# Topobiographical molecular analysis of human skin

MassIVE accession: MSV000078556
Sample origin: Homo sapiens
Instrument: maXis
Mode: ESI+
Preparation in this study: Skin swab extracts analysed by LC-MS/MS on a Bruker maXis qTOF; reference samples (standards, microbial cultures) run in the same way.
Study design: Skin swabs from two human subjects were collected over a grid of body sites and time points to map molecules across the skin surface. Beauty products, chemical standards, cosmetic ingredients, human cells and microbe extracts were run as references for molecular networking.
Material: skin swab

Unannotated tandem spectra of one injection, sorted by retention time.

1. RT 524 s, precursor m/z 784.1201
86.044 60
115.112 71
117.091 82
133.085 71
151.038 63
173.153 267
182.125 68
185.142 76
231.193 112
232.996 60
255.250 60
262.203 71
308.234 60
328.258 60
337.106 112
413.260 71
582.926 65
614.490 60
755.689 65
760.885 71
772.088 84
772.581 76
773.082 63
778.180 60
780.591 395
781.095 850
781.459 87
781.595 999
782.093 452
782.597 63

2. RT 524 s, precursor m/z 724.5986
117.092 134
124.086 163
171.137 255
179.151 116
191.029 128
199.170 976
200.174 186
214.150 134
227.201 999
228.205 337
230.143 116
239.840 128
254.146 134
255.230 186
277.930 110
288.154 116
316.893 128
337.098 186
337.873 139
350.297 110
375.267 116
389.802 122
395.364 122
430.459 145
443.756 116
458.118 139
482.372 110
500.837 122
550.845 145
567.132 122
579.849 134
663.005 116
704.692 116
714.028 122
721.543 186
722.296 151

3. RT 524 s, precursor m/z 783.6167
115.112 137
117.092 153
137.103 42
144.069 44
172.090 44
173.153 258
174.157 40
175.132 113
189.146 44
227.203 102
231.194 97
269.723 40
285.152 40
298.739 42
321.275 44
327.765 42
328.262 47
337.107 66
365.135 77
369.261 71
389.916 42
503.354 46
505.322 40
632.351 40
769.437 42
772.106 49
772.594 122
780.595 798
780.863 42
781.098 999
781.597 517
781.999 40
782.097 280

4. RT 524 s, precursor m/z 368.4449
215.178 214
244.102 194
263.157 194
324.323 224
353.314 224
365.134 204
366.141 999

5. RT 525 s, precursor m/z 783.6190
115.111 146
117.091 61
173.152 173
175.129 43
227.198 49
231.197 57
233.177 71
289.233 43
772.080 70
780.595 999
780.688 48
781.094 868
781.596 422
781.843 46
782.096 272

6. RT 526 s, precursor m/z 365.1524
141.113 588
151.099 705
158.968 764
164.082 529
184.888 999
252.861 588
262.109 646
362.060 588

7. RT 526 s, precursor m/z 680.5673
117.094 229
135.086 162
165.031 162
186.937 182
199.168 722
200.171 459
201.170 148
227.200 979
228.205 202
239.133 209
264.840 175
279.184 162
280.687 148
289.174 162
298.746 148
302.220 169
323.213 148
333.851 162
337.108 594
338.120 284
349.721 169
365.138 999
366.141 405
376.767 162
383.139 371
394.337 162
439.205 331
504.568 169
569.734 196
603.896 175
608.409 175
641.407 175
663.458 621
664.453 351
670.459 162
676.424 169

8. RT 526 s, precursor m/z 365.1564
125.098 826
158.963 955
164.079 999
243.103 869
244.096 826
252.880 999
281.888 955
360.254 913

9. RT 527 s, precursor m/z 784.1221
115.078 169
115.112 193
117.045 50
117.092 174
157.106 61
159.139 56
173.154 313
190.118 59
214.156 91
223.122 61
227.203 85
231.193 80
233.175 54
241.182 50
261.710 102
270.221 54
317.226 50
337.106 87
365.135 130
371.239 56
427.299 78
429.287 65
441.326 50
443.861 59
609.395 54
772.070 83
772.572 148
774.926 52
780.592 706
780.822 80
781.094 999
781.522 74
781.596 812
781.736 59
782.099 489
782.589 130

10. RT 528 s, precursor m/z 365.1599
208.101 791
243.101 749
244.842 874
256.854 999
300.009 874

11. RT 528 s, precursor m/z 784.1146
101.089 45
115.112 117
117.091 67
133.084 78
157.126 65
173.153 175
174.157 43
175.131 83
185.135 43
233.172 78
269.722 74
285.199 49
313.196 54
365.138 98
366.138 72
482.374 61
503.349 105
649.175 49
717.515 45
772.581 52
772.866 45
773.074 58
780.593 939
781.096 999
781.597 914
782.100 280
782.593 150

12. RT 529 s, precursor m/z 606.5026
101.097 211
115.076 259
117.092 298
175.137 211
227.204 500
233.174 211
267.155 375
272.199 231
283.272 279
292.217 221
298.740 240
299.240 250
327.761 211
354.852 231
357.760 211
365.138 250
390.148 231
397.244 250
397.748 231
423.820 250
443.844 221
446.840 240
454.339 211
454.755 231
563.412 231
594.907 279
595.410 403
597.383 577
597.954 999
598.457 653
598.865 250
598.958 490
599.449 327
601.154 240
603.411 336
604.414 269

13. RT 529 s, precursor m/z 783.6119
115.111 103
117.089 55
173.153 107
174.156 44
175.133 55
231.196 75
233.175 78
234.177 43
289.238 42
365.134 75
405.317 59
772.585 46
780.533 52
780.594 781
781.096 999
781.527 42
781.598 656
782.099 289

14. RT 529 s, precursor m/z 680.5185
115.074 85
129.957 85
172.114 108
173.155 96
221.140 89
227.155 89
251.050 96
279.703 93
298.729 81
319.237 81
327.074 355
328.082 116
330.745 93
337.105 320
340.946 123
365.133 316
366.141 120
383.142 382
384.152 216
407.239 81
439.203 174
440.217 108
441.197 89
442.969 85
473.956 85
475.342 81
495.264 123
495.326 120
496.269 120
551.317 85
552.353 81
609.921 89
663.454 999
664.454 89
678.499 104
680.526 127

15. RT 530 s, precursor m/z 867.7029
115.110 300
117.088 285
145.049 271
173.152 928
175.134 300
227.194 285
231.194 999
233.180 571
264.277 328
265.267 271
281.241 328
283.255 471
315.291 328
321.280 571
365.138 228
371.242 271
387.277 257
427.299 314
486.393 300
509.263 328
601.437 328
644.416 285
853.579 214
859.108 271
863.558 314
864.840 243
865.586 300
866.034 271

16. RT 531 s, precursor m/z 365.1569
158.965 345
192.949 509
243.096 999
271.232 345
329.830 345
350.293 363

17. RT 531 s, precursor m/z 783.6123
115.111 149
117.091 162
173.152 291
175.134 61
231.195 79
233.178 152
289.238 47
311.222 59
365.134 103
749.102 41
772.079 67
772.574 85
775.573 41
780.594 999
780.791 85
781.096 973
781.347 61
781.596 590
782.091 239

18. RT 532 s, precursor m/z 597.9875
115.112 308
117.091 117
141.113 94
173.153 999
174.153 76
214.156 184
231.194 308
232.192 103
233.175 264
234.179 117
241.199 101
243.174 163
269.721 200
270.222 156
272.195 174
291.220 80
298.738 250
301.220 96
309.227 124
327.761 131
328.263 92
337.103 78
347.279 78
350.260 76
356.785 101
357.287 94
366.290 108
367.266 71
405.321 126
429.285 83
482.358 99
485.343 78
595.919 103
596.474 78

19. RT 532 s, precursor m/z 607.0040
101.095 50
115.074 50
115.111 362
117.091 239
173.154 462
174.158 67
175.132 145
214.152 67
231.196 164
232.197 70
233.175 164
243.175 83
269.721 112
272.199 62
298.740 141
299.244 76
301.221 91
327.760 147
347.279 63
356.783 154
359.254 55
597.955 999
598.458 589
598.959 302
599.462 66
600.433 215
600.930 234
601.438 89

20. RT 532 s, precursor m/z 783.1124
102.072 40
115.113 105
173.152 247
174.155 67
175.130 85
227.203 46
231.196 107
233.174 59
365.140 52
740.486 56
772.085 78
780.595 999
781.097 894
781.597 455

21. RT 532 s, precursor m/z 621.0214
115.113 379
117.092 431
140.905 448
173.153 620
175.130 723
199.162 345
233.175 345
241.194 396
243.159 362
248.157 413
265.160 379
269.252 448
277.138 345
293.185 362
296.907 431
336.278 345
336.760 362
356.783 413
365.134 500
379.299 379
482.298 362
486.341 379
486.920 379
540.281 379
571.763 379
609.405 413
609.931 362
611.970 431
612.462 586
617.422 396
617.806 431
617.898 362
617.938 999
618.433 655
619.125 413
619.421 948

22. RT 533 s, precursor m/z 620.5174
115.072 302
115.113 276
117.091 552
118.097 302
173.154 289
174.151 289
175.137 315
265.183 289
269.718 315
366.149 329
381.288 289
407.321 342
485.341 289
551.288 276
552.395 315
556.121 302
608.414 329
609.427 526
611.968 473
612.467 696
616.934 999
617.219 302
617.283 302
617.434 618
617.814 578
617.943 355
617.963 736
618.112 329
618.444 355

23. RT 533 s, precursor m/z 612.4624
173.152 131
214.155 63
243.176 58
272.198 72
289.237 44
600.438 74
600.932 134
601.437 89
608.946 743
609.448 999
609.950 733
610.451 261
610.949 57

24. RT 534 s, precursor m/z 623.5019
115.074 127
115.112 119
117.086 107
173.152 123
176.140 76
212.170 84
231.187 115
283.733 96
319.261 80
400.309 92
426.808 96
453.259 92
515.857 84
534.813 84
537.778 100
597.956 84
599.468 92
612.496 84
612.967 151
613.480 80
613.648 84
616.922 103
617.392 80
617.458 84
618.131 167
619.716 96
619.915 92
620.156 88
620.406 135
620.486 999
620.922 96
620.983 557
621.152 88
621.433 171
621.491 713
621.987 207

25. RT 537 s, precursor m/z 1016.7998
160.106 61
169.065 55
227.201 999
228.201 161
229.215 55
243.116 53
255.242 61
271.232 55
300.787 58
311.291 53
345.122 58
692.962 53
704.835 55
784.778 55
792.646 78
948.829 55
996.681 89
1013.707 42

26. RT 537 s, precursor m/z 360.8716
105.035 365
106.038 109
107.966 175
163.076 999
164.078 109
165.080 53
192.946 81
226.950 74
343.156 151
345.214 74
358.242 74

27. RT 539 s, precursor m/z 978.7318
175.953 241
227.201 999
228.209 333
230.215 253
245.112 241
259.915 218
295.210 253
327.824 230
332.816 241
577.380 230
615.954 379
641.814 230
726.684 298
731.080 287
777.498 287
810.187 218
872.622 253
881.619 275
890.607 207
914.824 241
974.332 253
974.728 471
975.623 356
975.720 390
976.751 172
977.223 195

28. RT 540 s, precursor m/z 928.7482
197.974 40
227.200 999
228.203 224
241.197 45
255.241 42
265.189 47
283.263 55
328.759 42
428.267 47
912.673 42
925.695 113
926.198 155
926.690 70
927.200 47

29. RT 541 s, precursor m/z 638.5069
115.109 64
117.091 94
133.083 52
159.144 47
173.152 125
201.171 41
214.154 45
233.176 99
241.207 47
251.185 41
270.223 43
270.718 41
283.263 159
284.253 77
289.233 84
443.853 45
487.315 64
596.473 45
602.373 49
611.424 49
626.978 228
627.477 324
627.987 94
629.465 64
629.958 54
635.491 582
635.990 999
636.354 47
636.495 456
636.997 139

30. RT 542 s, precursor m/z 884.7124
227.201 999
228.205 111

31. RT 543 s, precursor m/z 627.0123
115.113 463
116.080 236
117.092 300
121.102 236
173.153 999
174.161 291
179.124 272
185.139 218
214.150 236
233.175 336
241.195 245
243.175 590
249.201 336
252.192 236
269.721 400
270.222 409
272.189 409
289.238 481
291.226 309
298.740 572
301.219 363
309.232 436
327.767 500
328.262 227
337.106 227
347.280 291
385.803 218
387.267 227
405.332 590
417.304 227
463.365 354
483.371 345
624.460 272
624.811 490
625.130 645
625.466 436

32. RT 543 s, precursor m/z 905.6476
153.090 861
324.186 723
337.117 654
367.261 827
388.731 999
441.272 654
477.038 792
546.649 654
574.380 654
581.344 654
642.783 689
653.147 792
706.694 827
754.505 861
762.724 723
781.151 689
812.437 654
903.621 517

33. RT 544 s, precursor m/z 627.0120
115.112 276
117.091 344
159.137 135
173.153 999
175.130 158
214.154 115
231.199 473
233.175 276
235.180 103
241.198 149
243.173 129
249.208 109
269.720 428
270.223 284
272.198 118
272.697 123
289.239 284
298.743 356
301.217 118
327.760 316
328.264 175
330.234 184
347.281 95
348.281 92
356.777 146
365.785 95
367.277 92
385.807 118
386.298 109
405.355 126
414.819 181
463.358 100
485.338 98
624.795 169
624.966 118
625.463 126

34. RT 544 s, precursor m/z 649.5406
105.071 168
115.111 177
116.082 212
131.088 203
133.083 318
168.110 177
213.184 504
227.203 999
231.191 194
260.159 212
309.200 177
311.933 194
337.106 795
370.798 177
375.938 247
385.805 177
390.973 203
419.790 203
626.973 194
636.513 194
637.965 177
638.429 194
641.453 177
641.496 345
641.978 239
644.250 221
645.225 177
645.958 468
646.451 619
646.959 371
647.452 398
647.971 345

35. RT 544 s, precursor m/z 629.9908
115.112 316
117.091 163
173.154 901
174.154 254
203.166 143
214.154 195
231.197 260
233.173 407
234.182 94
243.177 111
250.200 146
255.159 127
269.721 195
272.698 98
289.241 208
290.246 120
298.741 264
301.218 192
302.225 133
311.218 120
327.762 319
328.262 133
330.235 140
337.745 101
347.282 107
356.787 111
359.262 124
415.330 130
417.292 98
530.917 111
561.399 111
626.478 153
626.977 693
627.476 999
627.978 547
628.488 208

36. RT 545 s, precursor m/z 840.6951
227.201 999
228.204 173
229.205 50

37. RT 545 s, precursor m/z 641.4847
173.154 61
185.132 48
231.195 40
283.263 43
629.458 60
629.951 79
637.967 899
638.471 999
638.971 591
639.473 237
639.973 49

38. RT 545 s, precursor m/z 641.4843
115.112 47
173.153 72
272.197 53
629.456 74
629.956 85
630.458 67
637.968 999
638.470 999
638.971 513
639.474 164
639.975 63

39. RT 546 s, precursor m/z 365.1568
125.047 956
142.159 912
145.068 999
151.093 956
157.019 999
202.133 999
214.980 912
243.098 956
244.099 869
293.808 869
310.130 826
361.969 826

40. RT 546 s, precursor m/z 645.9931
107.967 648
115.110 481
135.113 388
142.114 370
144.095 370
145.065 407
146.123 407
173.154 629
175.126 407
218.919 388
227.203 500
253.225 370
255.088 388
255.233 444
281.241 407
317.254 388
321.288 425
337.091 370
342.906 444
368.271 500
376.250 388
397.244 388
414.826 388
438.811 388
557.923 388
563.379 388
597.819 407
637.946 407
638.983 444
640.995 592
642.445 962
642.782 388
642.944 666
642.980 999
643.039 407
643.442 685
